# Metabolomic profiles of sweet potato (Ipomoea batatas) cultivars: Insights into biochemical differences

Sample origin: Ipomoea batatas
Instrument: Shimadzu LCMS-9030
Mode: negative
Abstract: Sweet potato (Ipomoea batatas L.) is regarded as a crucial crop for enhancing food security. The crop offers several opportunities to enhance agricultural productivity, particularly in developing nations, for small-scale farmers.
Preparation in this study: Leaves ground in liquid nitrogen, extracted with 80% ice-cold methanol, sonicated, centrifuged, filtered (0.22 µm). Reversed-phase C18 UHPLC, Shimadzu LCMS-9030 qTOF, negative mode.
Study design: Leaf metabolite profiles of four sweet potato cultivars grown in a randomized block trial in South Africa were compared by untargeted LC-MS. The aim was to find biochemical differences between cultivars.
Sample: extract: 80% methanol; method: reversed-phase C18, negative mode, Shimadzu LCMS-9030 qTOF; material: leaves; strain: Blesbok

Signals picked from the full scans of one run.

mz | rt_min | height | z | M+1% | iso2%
472.2643 | 5.57 | 1.8e3 | - | - | -
537.2325 | 5.57 | 8.7e2 | - | - | -
447.1353 | 5.59 | 1.8e3 | - | - | -
797.4194 | 5.60 | 2.4e3 | - | - | -
277.1807 | 5.61 | 8.6e2 | - | - | -
693.3352 | 5.62 | 1.3e3 | - | - | -
798.4233 | 5.64 | 1.1e3 | - | - | -
717.2929 | 5.67 | 8.9e2 | - | - | -
311.2230 | 5.67 | 1.3e3 | - | - | -
360.2759 | 5.67 | 1.3e3 | - | - | -
233.1548 | 5.68 | 1.7e3 | - | - | -
629.2273 | 5.70 | 1.3e3 | - | - | -
693.3354 | 5.73 | 1.0e3 | - | - | -
578.3107 | 5.73 | 8.3e2 | - | - | -
588.2909 | 5.76 | 1.6e3 | - | - | -
432.2481 | 5.76 | 1.5e3 | - | - | -
463.2707 | 5.76 | 8.0e2 | - | - | -
221.1548 | 5.77 | 1.5e3 | - | - | -
112.9852 | 5.79 | 1.2e3 | - | - | -
433.2595 | 5.80 | 2.3e3 | 1 | 26 | -
461.2321 | 5.84 | 1.3e3 | - | - | -
429.2503 | 5.85 | 8.0e2 | - | - | -
531.2823 | 5.86 | 1.2e3 | - | - | -
707.3514 | 5.89 | 2.0e3 | 1 | 39 | -
269.1313 | 5.90 | 1.4e3 | - | - | -
315.2543 | 5.91 | 1.4e3 | - | - | -
545.2770 | 5.91 | 9.2e2 | - | - | -
277.1445 | 5.91 | 9.7e2 | - | - | -
695.3508 | 5.92 | 1.0e3 | - | - | -
341.1800 | 5.92 | 7.9e2 | - | - | -
353.1782 | 5.94 | 1.1e3 | - | - | -
284.8776 | 5.98 | 8.7e2 | - | - | -
673.2170 | 5.99 | 1.0e3 | - | - | -
741.1476 | 6.00 | 1.5e3 | - | - | -
393.1381 | 6.01 | 1.3e3 | 1 | 40 | 45
531.2817 | 6.01 | 1.0e3 | - | - | -
429.1874 | 6.02 | 1.1e3 | - | - | -
275.2019 | 6.02 | 8.1e2 | - | - | -
362.2035 | 6.04 | 8.3e2 | - | - | -
529.2486 | 6.05 | 1.2e3 | - | - | -
707.3515 | 6.05 | 2.0e3 | - | - | -
291.1967 | 6.06 | 2.4e3 | - | - | -
295.2190 | 6.06 | 9.5e2 | - | - | -
462.2582 | 6.06 | 2.0e3 | - | - | -
549.2386 | 6.06 | 9.9e2 | - | - | -
494.2849 | 6.07 | 2.1e3 | - | - | -
883.4199 | 6.07 | 1.5e3 | - | - | -
721.3616 | 6.07 | 1.1e3 | - | - | -
144.9230 | 6.08 | 1.0e3 | - | - | -
250.1449 | 6.09 | 2.7e3 | - | - | -
627.2106 | 6.09 | 2.1e3 | - | - | -
126.9046 | 6.11 | 2.0e3 | - | - | -
628.2132 | 6.11 | 1.2e3 | - | - | -
525.2719 | 6.11 | 8.3e2 | - | - | -
721.2240 | 6.11 | 1.0e3 | - | - | -
315.2545 | 6.11 | 1.5e3 | - | - | -
969.4556 | 6.12 | 9.9e2 | - | - | -
341.1791 | 6.12 | 1.0e3 | - | - | -
263.1654 | 6.13 | 1.1e3 | - | - | -
134.8944 | 6.13 | 8.0e2 | - | - | -
117.9282 | 6.15 | 9.6e2 | - | - | -
547.2693 | 6.17 | 1.4e3 | 1 | 39 | -
545.2977 | 6.18 | 1.6e3 | 1 | 36 | -
463.2467 | 6.18 | 8.4e2 | - | - | -
721.2232 | 6.19 | 9.0e2 | - | - | -
733.2406 | 6.20 | 9.2e2 | - | - | -
794.4376 | 6.20 | 8.3e2 | - | - | -
743.3465 | 6.20 | 1.8e3 | - | - | -
776.2896 | 6.21 | 3.3e3 | - | - | -
721.8684 | 6.21 | 2.6e3 | - | - | -
781.3247 | 6.21 | 1.7e3 | - | - | -
724.1055 | 6.21 | 1.5e3 | 2 | 66 | -
809.4609 | 6.21 | 1.2e3 | - | - | -
808.5119 | 6.21 | 8.7e2 | - | - | -
766.3957 | 6.21 | 1.0e3 | - | - | -
722.8756 | 6.21 | 2.2e3 | - | - | -
723.7378 | 6.21 | 2.1e3 | - | - | -
676.5153 | 6.21 | 2.1e3 | - | - | -
713.4798 | 6.21 | 1.7e3 | - | - | -
775.3452 | 6.21 | 1.2e3 | - | - | -
724.9064 | 6.21 | 9.4e2 | - | - | -
758.2845 | 6.21 | 8.7e2 | - | - | -
724.5461 | 6.21 | 8.4e2 | - | - | -
717.8180 | 6.21 | 8.0e2 | - | - | -
677.4991 | 6.21 | 7.8e2 | - | - | -
722.6853 | 6.22 | 3.3e3 | - | - | -
723.6976 | 6.22 | 2.6e3 | 2 | 73 | -
398.1391 | 6.22 | 1.6e3 | - | - | -
723.8323 | 6.22 | 1.6e3 | 3 | 99 | -
722.4633 | 6.22 | 1.3e3 | - | - | -
725.4958 | 6.22 | 1.3e3 | - | - | -
724.9470 | 6.22 | 1.2e3 | - | - | -
724.0724 | 6.22 | 1.1e3 | - | - | -
744.3502 | 6.22 | 1.1e3 | - | - | -
724.8039 | 6.22 | 9.1e2 | - | - | -
722.3049 | 6.22 | 3.0e3 | 2 | 81 | -
723.0025 | 6.22 | 3.0e3 | 1 | 39 | -
724.4894 | 6.22 | 2.4e3 | 2 | 47 | -
722.7798 | 6.22 | 2.3e3 | - | - | -
779.2848 | 6.22 | 1.6e3 | - | - | -
676.1774 | 6.22 | 8.5e2 | - | - | -
676.9461 | 6.22 | 7.9e2 | - | - | -
721.8618 | 6.22 | 3.3e3 | - | - | -
722.9668 | 6.22 | 3.2e3 | 2 | 63 | -
721.8981 | 6.22 | 3.2e3 | 1 | 59 | -
724.3273 | 6.22 | 1.6e3 | - | - | -
723.0649 | 6.23 | 3.2e3 | 2 | 65 | -
722.6225 | 6.23 | 3.1e3 | - | - | -
723.0333 | 6.23 | 2.8e3 | 1 | 54 | -
722.9346 | 6.23 | 1.8e3 | 1 | 61 | -
809.4406 | 6.23 | 1.6e3 | - | - | -
397.0421 | 6.23 | 1.6e3 | - | - | -
676.2561 | 6.23 | 1.5e3 | - | - | -
713.5047 | 6.23 | 1.5e3 | - | - | -
793.4503 | 6.23 | 1.5e3 | - | - | -
676.4752 | 6.23 | 1.2e3 | 2 | 78 | -
722.0923 | 6.23 | 3.2e3 | - | - | -
443.1413 | 6.23 | 3.1e3 | - | - | -
721.6750 | 6.23 | 2.5e3 | - | - | -
678.3702 | 6.23 | 2.4e3 | - | - | -
725.5355 | 6.23 | 1.2e3 | - | - | -
774.2860 | 6.23 | 1.2e3 | - | - | -
724.6671 | 6.23 | 1.0e3 | - | - | -
713.4508 | 6.23 | 9.1e2 | - | - | -
675.6826 | 6.23 | 8.5e2 | - | - | -
723.3233 | 6.24 | 2.6e3 | - | - | -
787.3513 | 6.24 | 1.6e3 | 1 | 54 | -
724.8670 | 6.24 | 1.1e3 | - | - | -
676.2992 | 6.24 | 1.0e3 | - | - | -
808.1633 | 6.24 | 9.9e2 | - | - | -
713.5235 | 6.24 | 8.0e2 | - | - | -
722.7479 | 6.24 | 2.7e3 | - | - | -
758.3472 | 6.24 | 1.4e3 | - | - | -
725.4567 | 6.24 | 9.6e2 | 2 | 65 | -
676.1974 | 6.24 | 8.7e2 | 2 | 81 | -
807.4900 | 6.24 | 2.3e3 | - | - | -
723.7961 | 6.24 | 2.0e3 | 2 | 96 | -
724.5227 | 6.24 | 2.0e3 | - | - | -
712.4603 | 6.24 | 1.6e3 | - | - | -
461.1525 | 6.24 | 1.1e3 | - | - | -
722.7164 | 6.25 | 2.4e3 | - | - | -
713.4835 | 6.25 | 1.8e3 | - | - | -
723.6552 | 6.25 | 2.1e3 | - | - | -
676.1103 | 6.25 | 1.2e3 | - | - | -
793.4302 | 6.25 | 9.0e2 | - | - | -
675.2922 | 6.25 | 8.4e2 | - | - | -
675.5484 | 6.25 | 1.8e3 | - | - | -
713.4660 | 6.25 | 1.4e3 | - | - | -
724.1039 | 6.25 | 1.2e3 | - | - | -
725.0340 | 6.25 | 9.6e2 | - | - | -
675.6486 | 6.25 | 8.8e2 | - | - | -
724.8325 | 6.25 | 8.5e2 | - | - | -
724.2704 | 6.26 | 1.3e3 | - | - | -
676.9667 | 6.26 | 8.8e2 | - | - | -
444.1447 | 6.26 | 7.9e2 | - | - | -
765.3925 | 6.26 | 2.5e3 | - | - | -
711.4649 | 6.26 | 1.2e3 | - | - | -
723.4858 | 6.26 | 2.7e3 | - | - | -
724.2392 | 6.26 | 2.3e3 | - | - | -
808.4521 | 6.26 | 2.0e3 | - | - | -
721.7422 | 6.26 | 1.5e3 | - | - | -
725.3261 | 6.26 | 9.1e2 | - | - | -
721.8708 | 6.27 | 2.0e3 | - | - | -
722.8425 | 6.27 | 1.9e3 | - | - | -
723.8713 | 6.27 | 1.5e3 | - | - | -
712.5059 | 6.27 | 1.5e3 | - | - | -
721.7994 | 6.27 | 2.6e3 | - | - | -
808.4908 | 6.27 | 1.8e3 | - | - | -
724.1330 | 6.28 | 1.2e3 | - | - | -
703.2280 | 6.28 | 1.8e3 | - | - | -
713.4998 | 6.28 | 1.4e3 | - | - | -
847.3132 | 6.28 | 1.0e3 | - | - | -
724.7373 | 6.28 | 9.9e2 | 2 | 65 | -
722.2424 | 6.28 | 2.6e3 | - | - | -
721.2226 | 6.28 | 1.2e3 | - | - | -
721.6762 | 6.29 | 1.4e3 | - | - | -
753.2196 | 6.29 | 8.3e2 | - | - | -
789.1738 | 6.29 | 1.7e3 | 1 | 74 | 61
721.2739 | 6.29 | 9.7e2 | - | - | -
697.3671 | 6.30 | 3.1e3 | - | - | -
295.2281 | 6.30 | 1.9e3 | - | - | -
841.3265 | 6.30 | 1.7e3 | - | - | -
351.2178 | 6.30 | 1.0e3 | - | - | -
789.5097 | 6.30 | 1.6e3 | - | - | -
547.2694 | 6.30 | 8.4e2 | - | - | -
723.2600 | 6.31 | 2.4e3 | - | - | -
713.4683 | 6.31 | 1.3e3 | - | - | -
698.3710 | 6.31 | 1.2e3 | - | - | -
793.4694 | 6.31 | 9.4e2 | - | - | -
845.2752 | 6.31 | 8.0e2 | - | - | -
545.2972 | 6.31 | 8.0e2 | - | - | -
721.6374 | 6.31 | 1.1e3 | - | - | -
724.1317 | 6.31 | 1.0e3 | - | - | -
861.2847 | 6.32 | 1.2e3 | - | - | -
722.9274 | 6.32 | 2.2e3 | - | - | -
858.3456 | 6.32 | 1.4e3 | - | - | -
724.1064 | 6.32 | 1.0e3 | - | - | -
704.2306 | 6.32 | 9.4e2 | - | - | -
723.5341 | 6.33 | 3.2e3 | - | - | -
675.5152 | 6.33 | 3.1e3 | - | - | -
721.2867 | 6.33 | 1.1e3 | - | - | -
397.0502 | 6.33 | 1.1e3 | - | - | -
796.3042 | 6.33 | 1.9e3 | - | - | -
675.2249 | 6.33 | 1.5e3 | - | - | -
765.3915 | 6.33 | 2.4e3 | - | - | -
724.2649 | 6.33 | 1.8e3 | - | - | -
724.2371 | 6.33 | 1.0e3 | - | - | -
839.3463 | 6.33 | 1.0e3 | - | - | -
722.5903 | 6.34 | 3.2e3 | - | - | -
676.2051 | 6.34 | 1.6e3 | - | - | -
857.3419 | 6.34 | 3.1e3 | - | - | -
721.6060 | 6.34 | 3.1e3 | - | - | -
721.9678 | 6.34 | 2.9e3 | - | - | -
676.5151 | 6.34 | 2.6e3 | - | - | -
722.7179 | 6.34 | 1.9e3 | - | - | -
721.8704 | 6.34 | 1.7e3 | - | - | -
724.5300 | 6.34 | 1.4e3 | - | - | -
721.2146 | 6.34 | 9.8e2 | - | - | -
721.7145 | 6.35 | 2.4e3 | - | - | -
724.4887 | 6.35 | 1.9e3 | - | - | -
778.2902 | 6.35 | 1.6e3 | - | - | -
675.2020 | 6.35 | 1.1e3 | - | - | -
716.3445 | 6.35 | 1.0e3 | - | - | -
740.3646 | 6.35 | 8.0e2 | - | - | -
723.7433 | 6.35 | 1.9e3 | - | - | -
722.8132 | 6.35 | 1.7e3 | - | - | -
721.2623 | 6.35 | 1.3e3 | - | - | -
397.0392 | 6.35 | 9.2e2 | - | - | -
723.5720 | 6.36 | 2.2e3 | - | - | -
723.7956 | 6.36 | 1.7e3 | - | - | -
712.4935 | 6.36 | 1.6e3 | - | - | -
721.8555 | 6.36 | 1.4e3 | 3 | 195 | -
676.4737 | 6.36 | 1.1e3 | - | - | -
722.0651 | 6.36 | 3.0e3 | - | - | -
791.3028 | 6.36 | 2.1e3 | - | - | -
724.4542 | 6.36 | 9.7e2 | - | - | -
721.9972 | 6.36 | 3.1e3 | - | - | -
722.2403 | 6.36 | 2.6e3 | - | - | -
676.2559 | 6.36 | 1.0e3 | - | - | -
395.2446 | 6.36 | 9.1e2 | - | - | -
789.4796 | 6.36 | 8.6e2 | - | - | -
806.3234 | 6.37 | 2.2e3 | - | - | -
809.4613 | 6.37 | 1.6e3 | - | - | -
780.3290 | 6.37 | 1.6e3 | - | - | -
676.5348 | 6.37 | 1.5e3 | - | - | -
676.0082 | 6.37 | 9.4e2 | - | - | -
724.9881 | 6.37 | 9.1e2 | - | - | -
675.5079 | 6.37 | 2.6e3 | - | - | -
721.6755 | 6.37 | 2.3e3 | - | - | -
445.2598 | 6.37 | 1.7e3 | - | - | -
711.4822 | 6.37 | 1.5e3 | - | - | -
676.6538 | 6.37 | 8.3e2 | - | - | -
721.7426 | 6.38 | 1.4e3 | - | - | -
792.3060 | 6.38 | 1.1e3 | - | - | -
724.0039 | 6.38 | 1.0e3 | - | - | -
676.4958 | 6.38 | 1.2e3 | - | - | -
722.9059 | 6.38 | 1.6e3 | - | - | -
722.5008 | 6.39 | 3.4e3 | - | - | -
721.7674 | 6.39 | 1.5e3 | - | - | -
723.7706 | 6.39 | 1.2e3 | - | - | -
725.2040 | 6.39 | 9.3e2 | - | - | -
675.4917 | 6.39 | 1.3e3 | - | - | -
722.1523 | 6.40 | 2.5e3 | - | - | -
563.2543 | 6.40 | 2.4e3 | - | - | -
447.2739 | 6.40 | 1.0e3 | - | - | -
808.4679 | 6.40 | 1.9e3 | - | - | -
807.4555 | 6.40 | 1.8e3 | - | - | -
807.5153 | 6.40 | 8.2e2 | - | - | -
783.2310 | 6.41 | 3.3e3 | 1 | 54 | -
805.1702 | 6.41 | 1.2e3 | 1 | 73 | -
477.2864 | 6.41 | 1.2e3 | - | - | -
833.1642 | 6.41 | 9.3e2 | - | - | -
721.9818 | 6.41 | 1.9e3 | 3 | 118 | -
722.1047 | 6.42 | 1.8e3 | - | - | -
722.6704 | 6.42 | 1.7e3 | - | - | -
722.7929 | 6.42 | 1.5e3 | - | - | -
721.7353 | 6.42 | 9.9e2 | - | - | -
439.2714 | 6.42 | 8.8e2 | - | - | -
529.2933 | 6.42 | 2.0e3 | - | - | -
721.6377 | 6.42 | 1.3e3 | - | - | -
723.5393 | 6.42 | 1.2e3 | - | - | -
785.2311 | 6.42 | 1.3e3 | - | - | -
724.0693 | 6.42 | 1.1e3 | - | - | -
721.6524 | 6.43 | 2.0e3 | - | - | -
722.8279 | 6.43 | 1.3e3 | - | - | -
483.2969 | 6.43 | 9.3e2 | - | - | -
722.2206 | 6.43 | 1.8e3 | - | - | -
822.1863 | 6.44 | 2.0e3 | - | - | -
627.2133 | 6.44 | 1.7e3 | 1 | 50 | -
144.9231 | 6.44 | 8.4e2 | - | - | -
663.2633 | 6.44 | 8.1e2 | - | - | -
721.7024 | 6.44 | 2.0e3 | - | - | -
551.2546 | 6.44 | 1.5e3 | - | - | -
722.5171 | 6.44 | 3.2e3 | - | - | -
337.1432 | 6.45 | 2.9e3 | - | - | -
721.5292 | 6.45 | 2.9e3 | - | - | -
338.1452 | 6.45 | 1.1e3 | - | - | -
564.2571 | 6.45 | 8.7e2 | - | - | -
697.3668 | 6.45 | 2.6e3 | 1 | 43 | -
301.1665 | 6.45 | 2.1e3 | 1 | 35 | -
591.2586 | 6.45 | 8.2e2 | - | - | -
339.1406 | 6.45 | 1.5e3 | - | - | -
405.2764 | 6.45 | 1.1e3 | - | - | -
559.7105 | 6.45 | 9.6e2 | - | - | -
721.4932 | 6.46 | 1.1e3 | - | - | -
685.2898 | 6.46 | 1.1e3 | - | - | -
560.0220 | 6.47 | 1.2e3 | - | - | -
643.2437 | 6.47 | 9.3e2 | - | - | -
117.9282 | 6.47 | 1.1e3 | - | - | -
559.6647 | 6.48 | 2.2e3 | - | - | -
561.0052 | 6.48 | 2.9e3 | - | - | -
277.1530 | 6.48 | 2.2e3 | - | - | -
561.1717 | 6.48 | 2.0e3 | - | - | -
559.7448 | 6.48 | 1.9e3 | - | - | -
643.2642 | 6.48 | 1.2e3 | - | - | -
616.2381 | 6.48 | 8.4e2 | - | - | -
559.9290 | 6.49 | 3.3e3 | - | - | -
560.1393 | 6.49 | 2.8e3 | 2 | 79 | -
560.7538 | 6.49 | 2.4e3 | 2 | 64 | -
560.6940 | 6.49 | 1.6e3 | - | - | -
561.4041 | 6.49 | 1.5e3 | - | - | -
562.1143 | 6.49 | 1.0e3 | - | - | -
550.9841 | 6.49 | 8.6e2 | - | - | -
563.0136 | 6.49 | 8.6e2 | - | - | -
267.1457 | 6.49 | 8.2e2 | - | - | -
560.1659 | 6.49 | 3.2e3 | 2 | 41 | -
560.2786 | 6.49 | 2.8e3 | 2 | 73 | -
561.5179 | 6.49 | 1.6e3 | - | - | -
562.0374 | 6.49 | 1.4e3 | 1 | 50 | -
561.9471 | 6.49 | 1.3e3 | - | - | -
556.5659 | 6.49 | 1.0e3 | - | - | -
683.2210 | 6.49 | 9.0e2 | - | - | -
550.3937 | 6.49 | 8.7e2 | - | - | -
559.5285 | 6.49 | 2.9e3 | - | - | -
560.5870 | 6.49 | 2.5e3 | 3 | 118 | -
550.4130 | 6.49 | 1.6e3 | - | - | -
551.4357 | 6.49 | 1.3e3 | - | - | -
561.6311 | 6.49 | 8.4e2 | - | - | -
560.1950 | 6.50 | 3.0e3 | 3 | 99 | -
559.7809 | 6.50 | 2.9e3 | 3 | 129 | -
560.7229 | 6.50 | 2.9e3 | 1 | 28 | -
560.2251 | 6.50 | 2.2e3 | 3 | 115 | -
779.4659 | 6.50 | 1.7e3 | - | - | -
561.5513 | 6.50 | 1.5e3 | - | - | -
596.2311 | 6.50 | 1.3e3 | - | - | -
562.5002 | 6.50 | 1.3e3 | - | - | -
562.0925 | 6.50 | 9.3e2 | - | - | -
561.7507 | 6.50 | 8.1e2 | - | - | -
560.8717 | 6.50 | 3.0e3 | - | - | -
560.8100 | 6.50 | 2.9e3 | - | - | -
721.5136 | 6.50 | 2.0e3 | - | - | -
551.4040 | 6.50 | 1.7e3 | - | - | -
625.2994 | 6.50 | 1.1e3 | - | - | -
612.2260 | 6.50 | 1.1e3 | - | - | -
604.3432 | 6.50 | 8.8e2 | - | - | -
559.8770 | 6.50 | 3.3e3 | - | - | -
559.7249 | 6.50 | 2.3e3 | 3 | 128 | -
561.5827 | 6.50 | 1.4e3 | 1 | 51 | -
559.0970 | 6.50 | 1.2e3 | - | - | -
562.9136 | 6.50 | 1.1e3 | - | - | -
561.1987 | 6.50 | 1.1e3 | 1 | 59 | -
559.6933 | 6.51 | 3.4e3 | 3 | 122 | -
561.1066 | 6.51 | 2.6e3 | - | - | -
553.2885 | 6.51 | 2.4e3 | - | - | -
562.4632 | 6.51 | 1.9e3 | - | - | -
561.7810 | 6.51 | 1.0e3 | - | - | -
563.4857 | 6.51 | 8.8e2 | - | - | -
661.2395 | 6.51 | 8.5e2 | - | - | -
603.3393 | 6.51 | 2.4e3 | - | - | -
560.6122 | 6.51 | 2.3e3 | - | - | -
561.9765 | 6.51 | 1.6e3 | - | - | -
561.2262 | 6.51 | 1.3e3 | - | - | -
550.4288 | 6.51 | 1.3e3 | - | - | -
561.8736 | 6.51 | 1.2e3 | - | - | -
564.3299 | 6.51 | 1.1e3 | - | - | -
253.0933 | 6.51 | 1.1e3 | - | - | -
555.2842 | 6.51 | 8.8e2 | - | - | -
406.2604 | 6.51 | 3.0e3 | 1 | 26 | -
561.4291 | 6.51 | 1.8e3 | 2 | 79 | -
562.5410 | 6.51 | 1.4e3 | - | - | -
560.3986 | 6.51 | 1.1e3 | - | - | -
560.8416 | 6.52 | 3.3e3 | 1 | 39 | -
561.0358 | 6.52 | 2.7e3 | - | - | -
559.8827 | 6.52 | 1.8e3 | - | - | -
561.8131 | 6.52 | 1.2e3 | - | - | -
497.2531 | 6.52 | 1.5e3 | - | - | -
559.1696 | 6.52 | 1.0e3 | - | - | -
721.4908 | 6.52 | 9.0e2 | - | - | -
559.9516 | 6.53 | 2.5e3 | - | - | -
549.4194 | 6.53 | 2.0e3 | - | - | -
503.2966 | 6.53 | 1.9e3 | - | - | -
562.0074 | 6.53 | 1.7e3 | - | - | -
513.4365 | 6.53 | 9.7e2 | - | - | -
780.4700 | 6.53 | 8.1e2 | - | - | -
557.2933 | 6.53 | 9.5e2 | - | - | -
612.2281 | 6.53 | 1.0e3 | - | - | -
724.5302 | 6.54 | 1.9e3 | - | - | -
775.1803 | 6.54 | 3.3e3 | - | - | -
560.0847 | 6.54 | 2.7e3 | 3 | 81 | -
726.3907 | 6.54 | 2.4e3 | - | - | -
